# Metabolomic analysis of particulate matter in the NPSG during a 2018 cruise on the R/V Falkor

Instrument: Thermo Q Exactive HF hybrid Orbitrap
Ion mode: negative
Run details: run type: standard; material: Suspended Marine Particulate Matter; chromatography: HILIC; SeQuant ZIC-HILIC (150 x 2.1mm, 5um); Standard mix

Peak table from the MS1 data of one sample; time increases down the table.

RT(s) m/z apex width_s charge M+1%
714 91.029 7.8e5 5 - -
714 145.051 7.8e5 5 - -
714 61.017 7.3e5 5 - -
714 136.051 6.4e5 5 - -
714 148.051 5.8e5 5 - -
714 82.029 4.8e5 6 - -
714 171.067 4.1e5 5 - -
714 175.062 3.1e5 8 - -
714 109.941 3.0e5 86 - -
714 82.040 2.9e5 5 - -
714 147.067 2.8e5 11 - -
714 98.024 1.7e5 33 - -
715 60.967 5.9e5 7 - -
715 114.019 1.4e5 28 - -
718 121.043 6.7e5 5 - -
719 60.967 4.8e5 11 - -
719 184.937 2.0e5 61 - -
719 61.005 1.5e5 23 - -
719 136.979 1.5e5 9 - -
719 92.049 1.2e5 13 - -
720 210.059 1.5e5 17 - -
720 255.923 1.2e5 9 - -
721 215.092 1.2e5 6 - -
722 60.974 1.6e5 8 - -
722 213.149 1.0e5 12 - -
723 157.051 3.4e5 7 - -
723 61.027 2.6e5 15 - -
723 149.046 1.6e5 7 - -
723 146.072 1.3e5 9 - -
723 156.942 1.0e5 19 - -
723 138.019 9.9e4 13 - -
723 60.869 5.6e5 6 - -
723 61.036 2.5e5 19 - -
723 311.398 1.3e5 20 - -
723 134.960 9.9e4 15 - -
724 160.051 1.2e5 7 - -
725 136.051 5.2e5 6 - -
725 134.035 4.1e5 11 - -
725 107.024 3.3e5 5 - -
725 108.019 3.0e5 5 - -
725 162.067 2.4e5 8 - -
725 189.078 2.4e5 8 - -
725 177.077 1.9e5 20 - -
725 173.082 1.8e5 6 - -
725 171.006 1.8e5 16 - -
726 147.029 7.3e5 34 - -
726 256.947 1.5e5 71 - -
726 310.898 1.3e5 5 - -
727 77.053 1.9e5 9 - -
729 73.028 3.0e5 107 - -
729 560.877 1.5e5 14 - -
729 171.102 1.2e5 11 - -
731 61.017 4.2e5 27 - -
731 171.015 2.9e5 11 - -
731 61.009 2.0e5 43 - -
732 311.897 1.8e5 14 - -
732 116.928 1.8e5 44 - -
732 219.088 1.2e5 16 - -
733 172.062 1.6e5 21 - -
733 96.056 1.1e5 9 - -
733 95.979 1.1e5 10 - -
733 68.013 5.2e5 5 - -
733 82.029 4.9e5 4 - -
733 65.013 4.8e5 6 - -
733 148.051 4.4e5 8 - -
733 92.024 4.4e5 7 - -
733 122.035 3.8e5 10 - -
733 110.035 2.9e5 8 - -
733 82.040 2.6e5 7 - -
733 124.051 2.4e5 9 - -
733 111.055 2.4e5 7 - -
733 108.019 2.3e5 7 - -
733 137.035 2.1e5 9 - -
733 125.035 1.9e5 5 - -
733 134.071 1.8e5 5 - -
733 187.062 1.7e5 7 - -
733 60.973 1.7e5 10 - -
733 96.008 1.4e5 12 - -
733 160.051 1.1e5 5 - -
733 157.086 1.1e5 5 - -
734 75.008 1.9e5 25 - -
736 105.045 4.9e5 9 - -
736 60.974 1.7e5 47 - -
736 198.078 1.6e5 18 - -
736 99.019 1.5e5 7 - -
736 146.072 1.3e5 6 - -
736 310.898 1.3e5 7 - -
736 105.959 1.2e5 26 - -
737 60.967 5.2e5 13 - -
737 61.017 4.1e5 18 - -
737 157.051 3.0e5 9 - -
737 171.138 1.7e5 36 - -
737 90.009 1.7e5 7 - -
737 145.013 1.5e5 10 - -
737 173.082 1.2e5 9 - -
738 64.000 1.3e5 13 - -
739 149.962 1.7e5 117 - -
739 173.009 1.4e5 70 - -
740 275.126 1.5e5 5 - -
741 111.936 1.1e5 10 - -
741 143.071 1.1e5 8 - -
742 99.044 1.6e5 42 - -
743 312.398 1.3e5 12 - -
743 60.869 5.1e5 5 - -
743 227.291 1.8e5 18 - -
743 263.912 1.4e5 11 - -
743 156.942 1.1e5 9 - -
743 215.092 1.1e5 27 - -
743 219.088 1.0e5 10 - -
743 125.899 1.0e5 20 - -
744 105.935 1.4e5 7 - -
744 146.024 1.3e5 11 - -
745 60.957 2.8e5 21 - -
746 172.976 1.8e5 52 - -
746 157.015 1.6e5 31 - -
746 191.056 1.1e5 6 - -
746 80.916 1.1e5 22 - -
748 108.019 1.5e5 5 - -
749 60.870 4.5e5 5 - -
749 93.008 1.7e5 6 - -
749 177.077 1.5e5 15 - -
750 136.979 9.9e4 5 - -
751 61.009 1.6e5 29 - -
751 208.950 1.5e5 20 - -
751 311.399 1.0e5 18 - -
752 61.027 2.7e5 17 - -
753 61.010 1.8e5 7 - -
753 60.976 1.4e5 10 - -
753 213.150 1.1e5 5 - -
753 185.082 1.0e5 18 - -
754 61.017 6.0e5 9 - -
754 60.967 4.7e5 8 - -
754 226.054 9.9e4 12 - -
755 138.066 1.5e5 25 - -
755 146.072 1.3e5 9 - -
755 198.078 1.1e5 14 - -
756 61.004 2.0e5 8 - -
756 193.973 1.2e5 29 - -
756 89.023 1.0e5 8 - -
758 131.035 4.3e5 8 - -
758 157.051 3.3e5 11 - -
758 95.024 2.9e5 5 - -
758 186.078 2.7e5 11 - -
758 147.067 2.3e5 3 - -
758 121.040 1.9e5 10 - -
758 93.008 1.7e5 11 - -
758 116.024 1.4e5 8 - -
758 111.019 1.2e5 6 - -
759 130.040 4.0e5 7 - -
759 227.288 2.0e5 8 - -
759 187.062 1.6e5 14 - -
759 143.070 1.5e5 69 - -
760 61.010 1.6e5 8 - -
760 346.872 1.4e5 24 - -
760 171.102 1.1e5 7 - -
761 105.935 1.2e5 16 - -
762 203.093 1.1e5 8 - -
762 165.019 2.9e5 15 - -
762 60.947 2.2e5 107 - -
762 84.008 1.4e5 65 - -
762 311.399 1.3e5 7 - -
763 60.957 2.7e5 14 - -
763 166.054 1.4e5 17 - -
765 61.027 3.1e5 12 - -
765 310.898 1.5e5 31 - -
766 103.003 6.3e5 34 - -
766 312.397 1.2e5 12 - -
766 173.082 1.0e5 7 - -
767 105.959 1.1e5 16 - -
768 114.935 3.8e5 212 - -
768 134.960 1.3e5 12 - -
770 214.080 1.9e5 34 - -
770 61.009 1.7e5 19 - -
771 133.013 7.0e5 14 - -
771 115.003 1.2e5 17 - -
772 60.967 4.6e5 7 - -
772 227.285 1.7e5 12 - -
772 80.916 9.9e4 16 - -
772 311.897 1.5e5 19 - -
773 61.003 2.4e5 18 - -
774 227.202 1.1e5 5 - -
774 560.876 1.0e5 12 - -
775 117.018 1.7e5 25 - -
776 172.062 1.5e5 4 - -
776 185.082 1.3e5 6 - -
777 136.051 4.5e5 6 - -
777 65.997 2.6e5 15 - -
777 144.056 1.4e5 13 - -
777 146.024 1.3e5 37 - -
777 191.057 1.1e5 7 - -
779 60.016 1.8e5 99 - -
781 61.009 1.5e5 13 - -
781 101.023 1.1e5 35 - -
782 61.010 1.7e5 6 - -
783 184.938 1.6e5 6 - -
783 129.018 9.9e4 6 - -
785 130.040 7.8e5 4 - -
785 134.035 7.6e5 4 - -
785 163.062 7.6e5 5 - -
785 118.040 7.2e5 4 - -
785 121.051 7.2e5 3 - -
785 157.051 6.5e5 4 - -
785 159.067 6.2e5 4 - -
785 175.062 6.2e5 4 - -
785 123.055 5.7e5 5 - -
785 81.045 5.4e5 20 - -
785 107.024 5.1e5 5 - -
785 133.051 4.8e5 12 - -
785 162.067 4.7e5 6 - -
785 186.078 4.6e5 4 - -
785 90.009 4.5e5 9 - -
785 189.078 3.8e5 9 - -
785 121.040 3.8e5 11 - -
785 149.046 3.3e5 10 - -
785 146.072 3.2e5 12 - -
785 216.089 3.1e5 12 - -
785 146.035 2.9e5 7 - -
785 133.040 2.9e5 11 - -
785 161.046 2.9e5 5 - -
785 198.078 2.7e5 14 - -
785 99.019 2.7e5 13 - -
785 201.077 2.6e5 7 - -
785 187.062 2.5e5 15 - -
785 111.019 2.5e5 12 - -
785 160.051 2.5e5 13 - -
785 69.008 2.3e5 5 - -
785 210.078 2.3e5 11 - -
785 150.030 2.1e5 13 - -
785 228.089 2.1e5 10 - -
785 108.056 2.0e5 16 - -
785 114.019 1.9e5 29 - -
785 210.059 1.9e5 26 - -
785 89.013 1.7e5 5 - -
785 139.050 1.4e5 9 - -
785 191.057 1.4e5 13 - -
785 312.897 1.4e5 11 - -
785 127.050 1.3e5 15 - -
786 116.024 2.6e5 8 - -
786 119.024 1.6e5 15 - -
786 215.093 1.5e5 33 - -
786 74.024 1.3e5 8 - -
787 193.973 1.1e5 5 - -
789 66.009 7.8e5 11 - -
789 150.066 6.4e5 4 - -
789 82.040 6.3e5 6 - -
789 110.035 5.7e5 10 - -
789 60.967 5.6e5 16 - -
789 65.997 4.9e5 20 - -
789 125.035 4.8e5 5 - -
789 95.024 4.7e5 11 - -
789 124.051 4.6e5 9 - -
789 108.019 4.2e5 12 - -
789 147.067 4.2e5 7 - -
789 111.055 3.8e5 9 - -
789 86.024 3.7e5 13 - -
789 177.077 3.7e5 12 - -
789 138.066 3.5e5 15 - -
789 202.073 3.3e5 9 - -
789 98.024 3.2e5 17 - -
789 173.046 3.1e5 22 - -
789 173.082 3.0e5 7 - -
789 144.056 2.9e5 15 - -
789 190.073 2.8e5 12 - -
789 137.035 2.7e5 13 - -
789 172.062 2.6e5 11 - -
789 164.046 2.6e5 14 - -
789 203.093 2.4e5 6 - -
789 97.040 2.3e5 21 - -
789 161.082 2.1e5 31 - -
789 135.055 2.1e5 19 - -
789 166.062 1.9e5 10 - -
789 96.008 1.9e5 25 - -
789 185.082 1.9e5 9 - -
789 138.030 1.7e5 12 - -
789 120.019 1.5e5 8 - -
789 76.003 1.3e5 11 - -
789 200.058 1.3e5 7 - -
789 113.035 1.3e5 11 - -
789 89.023 1.1e5 15 - -
790 165.019 1.1e5 15 - -
791 149.962 1.5e5 27 - -
791 311.399 1.2e5 4 - -
792 93.008 2.5e5 17 - -
792 105.935 1.4e5 38 - -
792 61.009 1.6e5 16 - -
792 107.037 1.2e5 9 - -
793 249.971 1.7e5 85 - -
793 157.015 1.6e5 55 - -
793 256.236 1.0e5 20 - -
793 346.872 1.0e5 9 - -
794 214.080 1.6e5 18 - -
795 60.763 1.1e5 11 - -
797 60.869 4.5e5 12 - -
797 149.994 1.4e5 42 - -
797 135.970 1.4e5 54 - -
797 255.923 1.2e5 23 - -
798 208.949 1.2e5 15 - -
799 61.001 6.7e5 15 - -
799 312.397 1.6e5 19 - -
800 198.956 1.2e5 15 - -
801 60.982 6.3e5 5 - -
801 60.967 6.0e5 7 - -
801 61.017 5.0e5 10 - -
801 85.028 1.5e5 16 - -
801 259.119 1.1e5 8 - -
801 157.000 1.1e5 7 - -
801 193.973 1.1e5 13 - -
801 146.024 1.0e5 6 - -
802 185.082 1.2e5 11 - -
803 256.947 1.8e5 31 - -
803 184.937 1.3e5 23 - -
804 166.054 1.3e5 57 - -
804 94.963 1.0e5 7 - -
805 101.023 1.1e5 11 - -
805 156.942 1.0e5 26 - -
806 171.138 1.4e5 35 - -
806 346.873 1.0e5 6 - -
807 60.974 1.9e5 50 - -
808 129.018 1.3e5 23 - -
808 171.102 1.3e5 12 - -
810 60.870 6.0e5 10 - -
810 117.003 2.0e5 11 - -
810 311.898 1.5e5 11 - -
811 65.013 7.3e5 6 - -
811 133.051 3.4e5 6 - -
811 74.024 1.8e5 14 - -
811 68.013 5.8e5 6 - -
811 92.024 5.4e5 6 - -
811 82.029 4.2e5 5 - -
811 152.046 1.6e5 5 - -
811 150.959 1.4e5 26 - -
811 289.130 9.9e4 5 - -
812 171.991 2.1e5 10 - -
812 227.283 1.8e5 21 - -
812 310.898 1.2e5 8 - -
814 61.017 6.3e5 11 - -
814 60.967 6.1e5 5 - -
815 259.119 1.1e5 7 - -
816 60.870 5.6e5 8 - -
816 223.046 1.5e5 8 - -
816 61.005 1.3e5 13 - -
816 94.963 1.0e5 13 - -
817 214.080 1.6e5 22 - -
818 61.027 2.2e5 11 - -
819 61.009 1.7e5 18 - -
821 163.062 7.9e5 4 - -
821 105.045 6.9e5 10 - -
821 121.051 6.8e5 12 - -
821 131.035 6.7e5 9 - -
821 171.067 6.7e5 10 - -
821 157.051 6.5e5 6 - -
821 134.035 6.1e5 10 - -
821 159.067 5.6e5 8 - -
821 133.051 5.5e5 4 - -
821 81.045 5.1e5 10 - -
821 123.055 5.1e5 9 - -
821 107.024 4.8e5 9 - -
821 175.062 4.6e5 4 - -
821 124.051 4.2e5 8 - -
821 110.035 4.0e5 8 - -
821 189.078 3.9e5 9 - -
821 147.067 3.9e5 5 - -
821 86.024 3.5e5 10 - -
821 138.066 3.5e5 5 - -
821 121.040 3.4e5 5 - -
821 111.055 3.4e5 13 - -
821 160.051 3.3e5 5 - -
821 144.056 3.2e5 4 - -
821 173.083 3.2e5 7 - -
821 198.078 3.1e5 4 - -
821 149.046 2.8e5 4 - -
821 97.040 2.7e5 6 - -
821 146.072 2.7e5 12 - -
821 161.046 2.6e5 5 - -
821 172.062 2.6e5 10 - -
821 116.024 2.5e5 5 - -
821 202.073 2.2e5 6 - -
821 190.073 2.1e5 8 - -
821 216.089 2.1e5 8 - -
821 114.019 2.0e5 11 - -
821 123.019 1.9e5 9 - -
821 149.008 1.9e5 20 - -
821 96.056 1.8e5 12 - -
821 150.030 1.6e5 16 - -
821 134.071 1.5e5 6 - -
821 210.078 1.4e5 14 - -
821 215.074 1.4e5 11 - -
821 225.089 1.2e5 8 - -
821 82.029 5.7e5 8 - -
821 111.019 1.8e5 10 - -
821 185.082 1.4e5 16 - -
822 166.062 1.6e5 9 - -
822 117.018 1.1e5 18 - -
822 129.018 1.1e5 11 - -
823 85.028 1.1e5 9 - -
823 219.088 1.1e5 7 - -
824 60.016 1.9e5 43 - -
825 68.013 7.4e5 7 - -
825 122.035 5.7e5 9 - -
825 125.035 2.4e5 8 - -
